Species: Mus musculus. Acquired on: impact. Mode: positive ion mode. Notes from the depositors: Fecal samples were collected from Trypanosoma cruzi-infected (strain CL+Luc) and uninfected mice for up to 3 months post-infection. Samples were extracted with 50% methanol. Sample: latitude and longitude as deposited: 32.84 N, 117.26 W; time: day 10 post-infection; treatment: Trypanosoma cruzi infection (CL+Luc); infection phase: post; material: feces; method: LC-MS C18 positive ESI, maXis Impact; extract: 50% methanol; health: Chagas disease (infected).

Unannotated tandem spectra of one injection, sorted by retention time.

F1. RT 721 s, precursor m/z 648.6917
strong (>30%): 648.6915
medium (5-30%): 431.2832 453.2938 460.3042 645.1840 645.4380 645.6917 646.9288
weak (<5%): 216.9245 226.9545 395.2560 402.2643 432.2728 467.3064 468.3114 496.3329 511.3388 518.3439 525.3535 533.3514 547.3681 554.3768 555.3793 576.8860 583.3960 605.9074 633.9273 646.4253

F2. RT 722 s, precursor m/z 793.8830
strong (>30%): 793.8815
medium (5-30%): 424.2762 453.2955 467.3151 744.8469 745.1858 745.5153 745.8518
weak (<5%): 87.0504 99.0857 117.0943 175.1375 226.9547 395.2540 409.2737 419.2690 438.2906 447.2925 482.3184 511.3413 511.8421 540.3567 569.3823 612.4153 621.4219 651.4365 679.4622 767.5093

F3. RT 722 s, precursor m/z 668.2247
strong (>30%): 158.9682 226.9554 409.2728 467.3120 496.3272 525.3508 648.6972 648.9380 665.9548 666.2101 666.4575 666.7126
medium (5-30%): 90.9805 117.0940 389.2511 418.2611 419.2596 438.2949 505.3206 518.3480 554.3757 554.8781 563.3702 613.4168 621.4059 641.4433 648.4475 649.1982

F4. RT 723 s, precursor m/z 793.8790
strong (>30%): 793.8831
medium (5-30%): 99.0852 424.2749 438.2874 482.3191 744.8508 745.1814 745.5178 745.8507
weak (<5%): 115.0791 117.0942 186.1289 395.2568 409.2729 447.2917 453.2982 467.3108 467.8129 496.3277 505.3363 511.3379 511.8388 525.3567 540.3572 569.3786 651.4321 737.5058 767.5090

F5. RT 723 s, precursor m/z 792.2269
strong (>30%): 99.0857 117.0948 157.1239 175.1367 389.2563 395.2569 409.2722 424.2754 438.2885 438.7928 447.2937 453.2945 467.3092 482.3158 496.3319 511.3384 569.3740 709.4710 744.8483 745.1776 745.5150
medium (5-30%): 172.1119 226.9523 233.1782 453.7978 496.8345 627.4190 767.5141

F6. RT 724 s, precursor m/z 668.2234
strong (>30%): 117.0962 226.9548 380.2494 389.2492 409.2690 438.2919 467.3104 467.8118 476.2996 496.3308 496.8302 505.3325 525.3552 554.8791 569.3796 583.3958 621.4210 639.3939 648.4389 648.6870 649.1856 665.9550 666.2057 666.4600 666.7083
medium (5-30%): 349.1844 460.3043 648.9432

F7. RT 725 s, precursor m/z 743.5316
strong (>30%): 117.0945 175.1361 186.1277 313.2010 380.2482 389.2540 409.2686 409.7725 438.2900 438.7900 447.2950 467.3117 467.8119 496.3316 496.8338 505.3367 525.3524 525.8551 554.3745 554.8758 563.3775 621.4192 679.4619 737.5046
medium (5-30%): 157.1077 157.1252 233.1783 738.5084

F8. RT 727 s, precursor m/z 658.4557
strong (>30%): 99.0849 115.0777 117.0955 133.0879 175.1350 226.9554 255.1615 381.2393 402.2551 409.2680 431.2776 438.2903 447.2960 460.3013 467.3112 489.3183 496.3301 505.3324 512.3251 525.3517 525.8492 541.3459 547.3638 548.3599 554.3728 583.3925 621.4199 656.4408

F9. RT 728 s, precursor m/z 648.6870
strong (>30%): 648.6864
medium (5-30%): 460.3003
weak (<5%): 99.0846 117.0935 157.1236 175.1350 226.9521 380.2454 403.2512 409.2658 424.2719 433.2768 438.2835 438.7908 447.2924 453.2960 467.8093 489.3179 490.3125 496.3295 519.3358 548.3530 569.3818 583.3892 598.3987 621.4204 623.3995 635.4199

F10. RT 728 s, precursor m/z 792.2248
strong (>30%): 117.0946 157.1259 175.1361 361.2211 389.2545 395.2526 424.2730 438.2910 447.2918 453.2960 467.3092 477.3032 482.3145 496.3300 505.3302 511.3323 525.3475 535.3463 540.3588 554.3685 598.3948 621.4158 651.4286 679.4562 737.5024 744.8424 745.1755 767.5128

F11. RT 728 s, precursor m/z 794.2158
strong (>30%): 794.2117
medium (5-30%): 117.0948 395.2509 409.2691 424.2740 438.2859 447.2925 453.2923 467.3085 482.3152 482.8156 496.3279 511.3319 525.3539 540.8568 554.3712 569.3782 744.8457 745.1784 745.5145
weak (<5%): 99.0849 157.1255 389.2501 511.8378 540.3538 679.4575 737.5018 767.5088

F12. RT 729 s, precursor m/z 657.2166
strong (>30%): 99.0845 117.0939 351.2235 380.2465 389.2544 396.2449 402.2598 409.2685 425.2708 438.2867 438.7957 446.2868 447.2905 460.2962 467.3090 467.8081 475.3058 482.3154 489.3196 496.3297 518.3378 525.3523 541.3546 547.3594 554.3739 570.3664 621.4131 637.6743

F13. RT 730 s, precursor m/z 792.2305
strong (>30%): 99.0859 117.0944 157.1266 175.1362 186.1286 313.2004 380.2498 395.2542 419.2628 424.2717 438.2857 447.2944 453.2950 467.3085 482.3177 496.3345 505.3369 511.3365 518.3511 540.3570 554.3735 563.3784 569.3820 737.5090 744.8471 745.1870 745.5123 767.5090

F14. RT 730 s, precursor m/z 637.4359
strong (>30%): 226.9550 637.4317
medium (5-30%): 90.9824 117.0949 158.9670 371.2423 390.8542 395.2521 409.2699 410.2660 438.2827 460.3087 467.3127 467.8158 496.3350 497.3385 505.3414 525.3527 525.8586 535.3441 554.3685 583.3995 633.9338 634.1746 634.4174 634.6901
weak (<5%): 458.8430 621.4319

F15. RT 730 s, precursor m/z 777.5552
strong (>30%): 99.0852 117.0960 157.1252 175.1365 233.1773 389.2521 402.2655 409.2676 431.2818 433.2793 438.2917 447.2927 460.3065 467.3126 489.3250 489.8286 496.3278 505.3400 518.3430 525.3560 621.4245 679.4611 723.4839 737.5059 759.5207 759.8588 774.5282 774.8700

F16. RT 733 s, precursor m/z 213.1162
strong (>30%): 213.1156
medium (5-30%): 173.0984
weak (<5%): 146.0837
